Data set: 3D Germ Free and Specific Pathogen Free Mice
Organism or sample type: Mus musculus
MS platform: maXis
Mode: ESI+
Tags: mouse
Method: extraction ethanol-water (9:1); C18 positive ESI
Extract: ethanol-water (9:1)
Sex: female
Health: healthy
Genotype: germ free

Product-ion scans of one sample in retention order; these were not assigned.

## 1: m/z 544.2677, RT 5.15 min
> 40 %: 544.268. 10–40 %: 110.073; 175.148; 295.214; 319.137. ≤ 10 %: 227.074; 416.100; 131.083; 143.125; 514.868; 168.981; 185.130; 456.999; 275.001.

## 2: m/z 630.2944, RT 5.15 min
> 40 %: 538.251. 10–40 %: 556.255; 540.250; 544.293; 464.285; 558.264; 157.149; 339.700; 217.125; 220.120; 522.282; 604.251; 486.264; 179.153.

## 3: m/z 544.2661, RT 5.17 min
> 40 %: 544.263. 10–40 %: 510.219. ≤ 10 %: 518.198; 197.128; 161.131; 189.161; 190.130; 391.851; 183.121; 397.304; 240.151; 465.276; 494.735; 156.104.

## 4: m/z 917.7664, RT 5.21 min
> 40 %: 544.271; 815.180; 545.286; 130.063; 226.142; 615.321; 442.519; 545.110; 879.460; 161.093; 376.211; 674.133; 283.147; 328.128.

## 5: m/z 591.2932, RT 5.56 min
> 40 %: 591.290. 10–40 %: 416.405; 86.098; 221.118; 142.938; 153.126; 113.055; 185.159; 187.015; 243.115; 243.146; 427.232; 160.043; 579.862.

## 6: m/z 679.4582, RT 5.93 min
> 40 %: 679.458. 10–40 %: 669.996; 493.176; 169.025; 231.110; 423.660; 389.215; 91.871; 213.154; 295.170; 283.131; 413.153; 359.117; 667.246.

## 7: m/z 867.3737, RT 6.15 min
> 40 %: 453.168. 10–40 %: 455.167; 454.166; 437.199. ≤ 10 %: 453.251; 218.061; 101.075; 529.802; 600.297; 456.172; 625.259; 460.031; 675.855; 455.786.

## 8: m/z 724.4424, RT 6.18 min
> 40 %: 437.196. 10–40 %: 438.201; 209.113; 426.948; 319.238; 563.281; 335.992; 315.911; 261.222; 285.867; 339.192; 437.278; 160.998; 506.652.

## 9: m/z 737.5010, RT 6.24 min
> 40 %: 737.504. 10–40 %: 437.198; 104.105; 438.206; 440.101; 334.144; 198.137; 244.095; 233.152. ≤ 10 %: 220.908; 258.121; 223.139; 251.152; 278.885.

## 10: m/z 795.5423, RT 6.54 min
> 40 %: 795.543. 10–40 %: 500.270; 242.146; 696.227; 482.185; 184.067; 696.322; 511.267; 349.249; 256.132; 793.376. ≤ 10 %: 478.716; 482.307; 249.124.

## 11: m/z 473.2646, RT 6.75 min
> 40 %: 433.229; 313.272. 10–40 %: 326.952; 449.205; 195.002; 415.221; 308.950; 353.267; 192.955; 137.002; 224.013; 450.272; 228.979; 313.193.

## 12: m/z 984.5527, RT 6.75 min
> 40 %: 476.274; 531.266. 10–40 %: 477.277; 532.266; 478.278; 356.197. ≤ 10 %: 433.236; 454.287; 531.161; 157.030; 532.339; 175.122; 252.976; 568.325.

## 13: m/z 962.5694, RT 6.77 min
> 40 %: 454.291. 10–40 %: 455.294; 313.271; 436.283. ≤ 10 %: 282.277; 314.274; 518.321; 456.299; 393.239; 455.377; 437.281; 455.344; 216.056; 643.052.

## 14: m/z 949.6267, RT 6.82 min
> 40 %: 496.342. 10–40 %: 497.341; 518.320; 496.397; 104.110; 184.073; 478.341. ≤ 10 %: 499.803; 519.316; 459.248; 947.536; 86.093; 233.179; 570.266.

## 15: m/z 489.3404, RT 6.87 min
> 40 %: 489.342. 10–40 %: 89.062; 419.170; 430.229; 149.085; 111.056; 439.184; 130.021; 140.961; 348.674; 421.193; 437.190; 407.232; 277.149.

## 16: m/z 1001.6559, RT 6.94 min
> 40 %: 522.355. 10–40 %: 523.359; 524.276; 525.271; 544.343. ≤ 10 %: 522.426; 502.288; 261.115; 499.256; 545.344; 526.375; 523.208; 523.452; 524.355.

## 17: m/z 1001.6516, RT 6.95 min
> 40 %: 522.354; 523.356. 10–40 %: 524.363. ≤ 10 %: 104.106; 184.080; 544.346; 524.264; 518.319; 350.137; 242.152; 105.111; 496.333; 524.295; 545.351.

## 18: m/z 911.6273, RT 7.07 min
> 40 %: 911.626. 10–40 %: 532.339; 561.800; 207.996; 907.816; 184.077; 806.982; 243.049; 627.516; 761.040; 95.088; 451.213; 423.345; 157.122.

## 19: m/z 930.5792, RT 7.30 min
> 40 %: 341.304. 10–40 %: 342.308; 482.329; 483.329; 338.278. ≤ 10 %: 484.327; 337.270; 184.072; 548.587; 549.081; 198.053; 702.361; 487.210; 845.029.

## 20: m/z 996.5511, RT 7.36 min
> 40 %: 548.293. 10–40 %: 546.346; 549.300; 548.343; 471.243; 550.320; 743.365; 547.377; 104.052; 341.309; 461.269; 208.002; 313.815; 512.305.

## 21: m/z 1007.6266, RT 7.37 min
> 40 %: 482.322. 10–40 %: 483.326; 341.304; 524.368; 184.071; 464.311; 484.324. ≤ 10 %: 421.270; 526.309; 525.372; 465.319; 216.063; 482.387.

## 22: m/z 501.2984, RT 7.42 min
> 40 %: 461.264. 10–40 %: 443.253; 341.304. ≤ 10 %: 462.262; 195.004; 363.290; 477.230; 461.456; 327.285.

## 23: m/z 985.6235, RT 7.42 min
> 40 %: 504.306. 10–40 %: 505.310; 506.313; 461.264. ≤ 10 %: 546.359; 482.325; 464.316; 503.419; 526.287; 465.310; 443.242; 524.370; 505.454; 257.116.

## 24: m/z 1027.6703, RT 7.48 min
> 40 %: 546.354. 10–40 %: 547.357; 546.434; 524.371; 548.359. ≤ 10 %: 488.315; 92.094; 546.467; 209.148; 940.973; 470.329; 557.193; 421.446; 352.418.

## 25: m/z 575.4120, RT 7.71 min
> 40 %: 575.416. 10–40 %: 507.260; 405.230; 228.065; 491.275; 104.109; 285.137; 371.353; 543.450; 164.933; 367.102; 309.069; 197.100; 135.076.

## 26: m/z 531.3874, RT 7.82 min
> 40 %: 531.384. 10–40 %: 209.085. ≤ 10 %: 129.108; 469.071; 155.014; 191.104; 281.181; 164.923; 95.085; 330.105; 176.997; 371.166; 288.018; 337.199.

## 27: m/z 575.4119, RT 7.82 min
> 40 %: 575.410. 10–40 %: 186.087; 469.127; 161.131; 166.059; 251.161; 172.115; 259.051; 280.158; 345.256; 119.090; 573.508; 173.133. ≤ 10 %: 204.096.

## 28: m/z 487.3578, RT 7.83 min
> 40 %: 487.359. 10–40 %: 229.190; 183.043; 201.057; 89.058; 111.040; 155.016; 176.067; 300.326; 331.920; 338.925; 154.047; 163.144; 369.109.

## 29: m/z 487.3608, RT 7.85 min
> 40 %: 487.359. 10–40 %: 247.139; 449.197. ≤ 10 %: 441.077; 337.269; 244.170; 298.266; 286.913; 276.001; 200.993; 325.189; 391.245; 445.170; 285.047.

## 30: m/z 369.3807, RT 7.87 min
> 40 %: 324.326. 10–40 %: 325.330; 369.381; 325.284; 142.162; 326.337; 326.007; 324.276; 327.009; 191.074; 203.180; 349.171; 95.085; 309.125.

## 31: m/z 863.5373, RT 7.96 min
> 40 %: 461.264. 10–40 %: 483.242; 462.267; 425.266. ≤ 10 %: 437.196; 484.243; 401.269; 426.261; 148.998; 524.221; 596.115; 428.210; 461.353; 463.185.

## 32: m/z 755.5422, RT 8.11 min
> 40 %: 401.267. 10–40 %: 377.266; 402.269; 378.268. ≤ 10 %: 403.273; 399.264; 379.277.

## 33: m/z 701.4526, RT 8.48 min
> 40 %: 373.211. 10–40 %: 374.217; 184.074; 375.212. ≤ 10 %: 367.193; 373.267; 371.802; 140.072; 295.071; 371.219; 555.294; 366.280; 367.274; 370.309.

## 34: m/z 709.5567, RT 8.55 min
> 40 %: 353.267; 379.281. 10–40 %: 380.286; 354.267; 349.212; 350.215. ≤ 10 %: 351.247; 343.193; 323.342; 184.153; 355.278; 176.035; 352.256; 381.286.

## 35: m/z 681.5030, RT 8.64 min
> 40 %: 325.210. 10–40 %: 326.212; 380.285; 184.068. ≤ 10 %: 379.283; 353.260; 349.215; 679.459.

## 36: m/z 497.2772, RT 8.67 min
> 40 %: 497.276; 184.071. 10–40 %: 140.067; 441.218; 142.945; 147.084; 321.240; 272.184; 232.072; 141.070; 442.212; 120.066; 123.075; 147.127.

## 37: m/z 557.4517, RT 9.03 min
> 40 %: 301.210. 10–40 %: 302.215. ≤ 10 %: 295.771; 319.276; 474.337; 184.888; 250.028; 381.213; 252.139; 279.058; 313.210; 555.293; 216.938; 225.046.

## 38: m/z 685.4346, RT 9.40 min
> 40 %: 685.433. 10–40 %: 665.455; 312.925; 115.078; 184.075; 230.030; 227.861; 683.456; 232.099; 176.992; 298.966; 73.070; 123.875; 274.158.

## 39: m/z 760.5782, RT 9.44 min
> 40 %: 184.073. 10–40 %: 623.507; 624.509; 86.094; 264.198; 303.302. ≤ 10 %: 95.084; 107.087; 593.360; 168.070; 101.100; 448.388; 342.148; 96.056.

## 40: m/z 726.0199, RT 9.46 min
> 40 %: 685.434. 10–40 %: 686.440; 687.439; 117.096; 267.846; 215.150; 724.435; 501.256; 599.108; 244.165; 342.774; 412.313; 570.417; 478.281.

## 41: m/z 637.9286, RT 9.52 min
> 40 %: 200.121; 145.082; 319.213; 203.132; 261.166; 429.280; 87.043; 474.303; 381.318; 229.140; 312.915; 611.388; 150.052; 258.162.

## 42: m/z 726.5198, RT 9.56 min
> 40 %: 685.433. 10–40 %: 686.438; 687.447; 215.147; 244.163; 233.175. ≤ 10 %: 87.045; 685.534; 148.929; 117.094; 720.094; 447.295; 509.183; 186.123.

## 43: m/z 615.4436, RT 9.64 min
> 40 %: 615.445. 10–40 %: 90.982. ≤ 10 %: 87.043; 487.274; 194.111; 214.987; 479.142; 611.895; 279.194; 415.286; 170.974; 383.012; 397.197; 321.230.

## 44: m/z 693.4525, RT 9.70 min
> 40 %: 693.455. 10–40 %: 505.344; 691.551; 691.512; 607.392; 215.086; 691.458; 437.219. ≤ 10 %: 551.331; 211.092; 300.305; 475.290; 250.113; 348.258.

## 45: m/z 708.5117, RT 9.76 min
> 40 %: 551.331; 607.387; 663.454; 495.266; 552.330. 10–40 %: 608.395; 664.463; 609.397; 439.202; 496.265; 552.371; 665.460; 553.326; 357.034.

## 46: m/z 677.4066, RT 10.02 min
> 40 %: 607.386; 551.327; 663.452; 495.267; 677.415; 608.394; 552.330. 10–40 %: 439.200; 496.264; 664.467; 609.006; 156.092; 605.337; 117.092.

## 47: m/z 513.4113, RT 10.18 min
> 40 %: 513.413. 10–40 %: 469.303; 318.785; 262.920; 300.798; 82.942; 284.822; 190.871; 511.344; 178.128; 510.426; 371.150; 471.281; 312.058.

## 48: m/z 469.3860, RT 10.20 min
> 40 %: 469.388. 10–40 %: 467.375; 341.290; 270.242; 155.008; 165.084; 263.165; 309.380; 399.187; 300.818; 429.321; 154.084; 467.779; 116.991.

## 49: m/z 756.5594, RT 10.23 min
> 40 %: 756.558. 10–40 %: 184.072; 233.179; 190.926; 303.226; 731.119. ≤ 10 %: 216.929; 117.092; 259.957; 264.273; 597.849; 222.110; 717.775; 249.133.

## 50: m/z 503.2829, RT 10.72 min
> 40 %: 503.284. 10–40 %: 457.270; 303.213; 400.238; 501.431; 122.072; 186.996; 335.883; 82.959; 501.291; 367.998; 357.188. ≤ 10 %: 360.336; 169.150.

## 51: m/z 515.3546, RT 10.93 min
> 40 %: 515.356. 10–40 %: 469.307; 148.979; 304.977; 174.985; 390.066; 507.802; 374.824; 158.964; 285.947; 470.330; 180.107; 176.062; 242.845.

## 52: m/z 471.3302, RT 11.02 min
> 40 %: 471.326. 10–40 %: 217.084; 199.089; 266.926; 277.820; 165.018; 385.170; 133.103; 184.893; 294.150; 353.108; 469.311; 140.069; 135.170.

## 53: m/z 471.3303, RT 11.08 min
> 40 %: 471.327. 10–40 %: 469.389; 133.087; 289.809; 289.122; 202.973; 355.199; 138.905; 413.990; 341.322; 463.888; 96.921; 242.260. ≤ 10 %: 401.164.

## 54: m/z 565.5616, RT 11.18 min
> 40 %: 310.305. 10–40 %: 282.277; 142.939; 328.338; 90.979; 91.987; 300.307; 159.969; 311.323; 133.989; 309.328; 312.323; 282.233; 176.027.

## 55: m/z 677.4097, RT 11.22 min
> 40 %: 677.418. 10–40 %: 363.024; 117.090; 549.236; 419.229; 216.918; 232.094; 344.784; 121.103; 675.443; 511.281; 631.384; 243.937; 507.217.

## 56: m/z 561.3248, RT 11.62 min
> 40 %: 559.517; 559.378; 561.322. 10–40 %: 158.962; 134.017; 321.151; 148.045; 212.957; 208.066; 293.210; 98.918; 321.023; 104.997; 90.975.

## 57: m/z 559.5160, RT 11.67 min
> 40 %: 559.522; 216.920. 10–40 %: 226.946; 515.320; 286.068; 339.118; 168.037; 215.147; 218.925; 225.882; 282.305; 254.978; 158.971; 357.161.

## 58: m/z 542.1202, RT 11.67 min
> 40 %: 542.126; 311.300; 540.537. 10–40 %: 312.335; 281.047; 285.302; 88.072; 428.280; 255.064; 233.911; 283.263; 500.985; 194.779; 200.857.

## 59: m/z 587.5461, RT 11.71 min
> 40 %: 587.545. 10–40 %: 226.957; 256.927; 248.875; 585.521; 326.936; 255.238; 260.947; 216.931; 299.134; 418.983; 179.965; 184.887; 283.260.

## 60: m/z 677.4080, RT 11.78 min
> 40 %: 677.414. 10–40 %: 206.895; 675.443; 218.919; 90.974; 96.041; 208.984; 326.977; 412.936; 337.813; 433.939; 148.934; 303.068; 340.958.

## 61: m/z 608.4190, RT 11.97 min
> 40 %: 608.418. 10–40 %: 605.422; 423.254; 253.940; 411.163; 210.890; 273.184; 117.091; 107.969; 244.850; 368.321; 384.885; 500.997; 463.330.

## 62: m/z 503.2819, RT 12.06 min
> 40 %: 503.278. 10–40 %: 457.275; 459.288; 166.102; 209.021; 319.060; 196.021; 271.130; 289.213; 163.000; 458.287; 371.165; 213.113; 273.093.

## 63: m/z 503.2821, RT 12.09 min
> 40 %: 503.283. 10–40 %: 458.283; 134.019; 157.004; 251.015; 252.875; 399.228; 158.970; 313.170; 457.271; 82.942; 163.001; 333.125; 341.199.

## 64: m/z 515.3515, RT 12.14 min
> 40 %: 515.348. 10–40 %: 471.438; 448.512; 378.893; 177.051; 83.085; 308.973; 347.151; 256.254; 469.274; 106.951; 176.061; 194.021; 252.880.

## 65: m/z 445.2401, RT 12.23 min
> 40 %: 445.238. 10–40 %: 184.888; 226.952; 217.081; 118.975; 140.960; 185.899; 176.073; 252.874; 401.339; 443.290; 139.076; 240.946; 399.295.

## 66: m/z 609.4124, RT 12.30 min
> 40 %: 609.410. 10–40 %: 588.385; 160.035; 376.973; 310.304; 134.019; 176.062; 102.074; 125.096; 442.224; 543.095; 410.751; 307.898; 547.556.

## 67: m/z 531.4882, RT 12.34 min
> 40 %: 531.486. 10–40 %: 226.952; 158.962; 90.978; 176.068; 227.958; 379.814; 162.050; 172.032; 138.847; 226.870; 475.391. ≤ 10 %: 184.891; 230.042.

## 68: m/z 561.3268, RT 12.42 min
> 40 %: 559.518; 559.384; 561.330. 10–40 %: 184.892; 251.809; 289.100; 558.998; 324.947; 184.070; 260.962; 289.019; 438.033; 311.834; 231.096.

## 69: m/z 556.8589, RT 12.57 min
> 40 %: 158.960; 226.949; 486.980; 216.922; 133.082; 554.506; 318.013; 203.080; 388.850; 423.774; 554.440; 236.022; 328.841; 535.682.

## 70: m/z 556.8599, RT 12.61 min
> 40 %: 226.953; 158.962; 353.002; 176.068. 10–40 %: 354.972; 520.271; 141.950; 408.113; 420.881; 553.329; 183.206; 222.871; 291.869; 124.085.

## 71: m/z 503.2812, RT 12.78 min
> 40 %: 503.281. 10–40 %: 457.281; 194.028; 158.969; 248.926; 165.918; 194.075; 311.128; 315.141; 371.150; 187.184; 175.030; 198.086; 184.896.

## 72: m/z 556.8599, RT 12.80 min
> 40 %: 218.919; 226.952; 539.458; 241.265; 507.852; 509.421; 237.120; 553.847; 254.242; 422.254; 98.922; 554.425; 208.886; 288.947.

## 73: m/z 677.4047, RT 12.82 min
> 40 %: 677.406. 10–40 %: 179.028; 319.994; 226.958; 200.954; 606.197; 288.949; 186.990; 313.280; 107.965; 134.997; 175.037; 242.909; 648.988.

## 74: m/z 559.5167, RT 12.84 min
> 40 %: 559.514. 10–40 %: 226.952; 298.973; 162.051; 213.105; 557.450; 190.969; 177.116; 216.920. ≤ 10 %: 270.978; 557.947; 252.874; 362.928; 429.053.

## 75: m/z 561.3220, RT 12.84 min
> 40 %: 559.515; 561.324; 559.376. 10–40 %: 162.051; 515.322; 256.058; 558.483; 369.207; 140.039; 546.549; 392.126; 542.504; 176.063; 530.354.

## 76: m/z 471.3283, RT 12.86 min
> 40 %: 471.328. 10–40 %: 154.969; 325.881; 122.067; 177.015; 311.177; 90.984; 166.979; 469.392; 253.055; 269.987; 242.117; 329.213; 343.223.

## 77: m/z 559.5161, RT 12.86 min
> 40 %: 559.515. 10–40 %: 226.946; 352.896; 158.960; 216.922; 409.263; 347.231; 84.043; 353.351; 286.909. ≤ 10 %: 380.934; 90.984; 117.090; 513.363.

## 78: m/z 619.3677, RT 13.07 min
> 40 %: 619.368. 10–40 %: 616.576; 421.149; 220.992; 574.367; 582.864; 333.113; 406.138; 234.000; 515.321; 569.314; 617.325; 218.987; 222.997.
